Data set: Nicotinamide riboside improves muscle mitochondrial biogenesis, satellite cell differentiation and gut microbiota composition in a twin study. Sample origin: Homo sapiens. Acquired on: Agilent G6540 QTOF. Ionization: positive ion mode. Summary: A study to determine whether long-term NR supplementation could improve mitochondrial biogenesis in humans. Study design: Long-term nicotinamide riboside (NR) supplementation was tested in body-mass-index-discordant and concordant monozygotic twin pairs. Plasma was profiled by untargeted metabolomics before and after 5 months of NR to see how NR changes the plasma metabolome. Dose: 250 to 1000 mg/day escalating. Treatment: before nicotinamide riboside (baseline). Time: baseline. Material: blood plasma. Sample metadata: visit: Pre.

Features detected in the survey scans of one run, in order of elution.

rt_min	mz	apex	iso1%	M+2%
3.53	184.046	8.6e2	-	-
3.53	227.030	4.1e2	-	-
3.53	708.354	4.1e2	-	-
3.54	336.326	1.5e3	-	-
3.54	366.373	1.2e3	-	-
3.54	212.145	9.2e2	-	-
3.54	340.686	7.2e2	-	-
3.54	391.286	6.2e2	-	-
3.54	546.505	5.5e2	-	-
3.54	498.405	5.1e2	-	-
3.54	1012.068	4.9e2	-	-
3.54	712.345	4.1e2	-	-
3.55	264.756	2.1e3	-	-
3.55	312.157	1.1e3	-	-
3.55	225.034	1.0e3	-	-
3.55	702.538	7.4e2	-	-
3.55	187.072	7.3e2	-	-
3.55	337.329	6.4e2	-	-
3.55	297.241	5.3e2	-	-
3.55	616.453	4.7e2	-	-
3.55	145.097	4.6e2	-	-
3.55	308.116	4.2e2	-	-
3.55	260.042	4.2e2	-	-
3.55	313.156	4.0e2	-	-
3.55	922.359	4.0e2	-	-
3.56	663.453	1.7e3	-	-
3.56	276.196	1.2e3	-	-
3.56	1008.072	8.2e2	-	-
3.56	1004.077	7.3e2	-	-
3.56	269.976	7.0e2	-	-
3.56	346.132	6.9e2	-	-
3.56	990.100	6.8e2	-	-
3.56	189.057	6.8e2	-	-
3.56	364.142	6.4e2	-	-
3.56	414.616	6.3e2	-	-
3.56	384.351	5.8e2	-	-
3.56	594.159	5.5e2	-	-
3.56	520.339	5.5e2	-	-
3.56	996.094	4.7e2	-	-
3.56	199.127	4.7e2	-	-
3.56	334.307	4.5e2	-	-
3.56	768.302	4.3e2	-	-
3.56	548.504	4.2e2	-	-
3.56	310.132	4.0e2	-	-
3.56	692.370	4.0e2	-	-
3.57	301.119	2.0e3	-	-
3.57	376.297	1.8e3	-	-
3.57	283.006	1.2e3	-	-
3.57	246.784	8.8e2	-	-
3.57	1006.074	8.4e2	-	-
3.57	1010.072	7.1e2	-	-
3.57	260.070	5.8e2	-	-
3.57	203.066	5.7e2	-	-
3.57	504.207	5.6e2	-	-
3.57	153.137	4.8e2	-	-
3.57	564.480	4.7e2	-	-
3.57	585.475	4.6e2	-	-
3.57	298.045	4.3e2	-	-
3.57	223.065	4.2e2	-	-
3.57	565.566	4.2e2	-	-
3.57	200.129	4.1e2	-	-
3.58	394.645	9.1e2	-	-
3.58	994.096	7.0e2	-	-
3.58	351.330	6.5e2	-	-
3.58	292.902	6.2e2	-	-
3.58	542.512	5.8e2	-	-
3.58	618.441	5.5e2	-	-
3.58	620.440	5.5e2	-	-
3.58	262.253	5.2e2	-	-
3.58	524.372	4.8e2	-	-
3.58	989.138	4.6e2	-	-
3.58	119.090	4.5e2	-	-
3.58	281.248	3.9e2	-	-
3.59	468.389	2.1e3	-	-
3.59	299.139	1.5e3	-	-
3.59	600.467	1.0e3	-	-
3.59	311.314	9.1e2	-	-
3.59	239.149	8.1e2	-	-
3.59	468.581	6.8e2	-	-
3.59	547.398	6.7e2	-	-
3.59	428.339	6.5e2	-	-
3.59	354.343	6.2e2	-	-
3.59	396.647	6.2e2	-	-
3.59	675.674	6.1e2	70	-
3.59	172.851	5.6e2	-	-
3.59	988.103	5.2e2	-	-
3.59	694.375	4.7e2	-	-
3.59	344.225	4.4e2	-	-
3.59	309.297	4.0e2	-	-
3.60	337.142	1.8e3	-	-
3.60	364.341	1.7e3	30	-
3.60	496.340	1.4e3	-	-
3.60	470.578	9.3e2	-	-
3.60	333.300	8.3e2	-	-
3.60	244.787	7.7e2	-	-
3.60	758.570	7.2e2	41	-
3.60	472.576	5.8e2	-	-
3.60	615.086	4.9e2	-	-
3.60	290.106	4.5e2	-	-
3.60	266.107	4.5e2	-	-
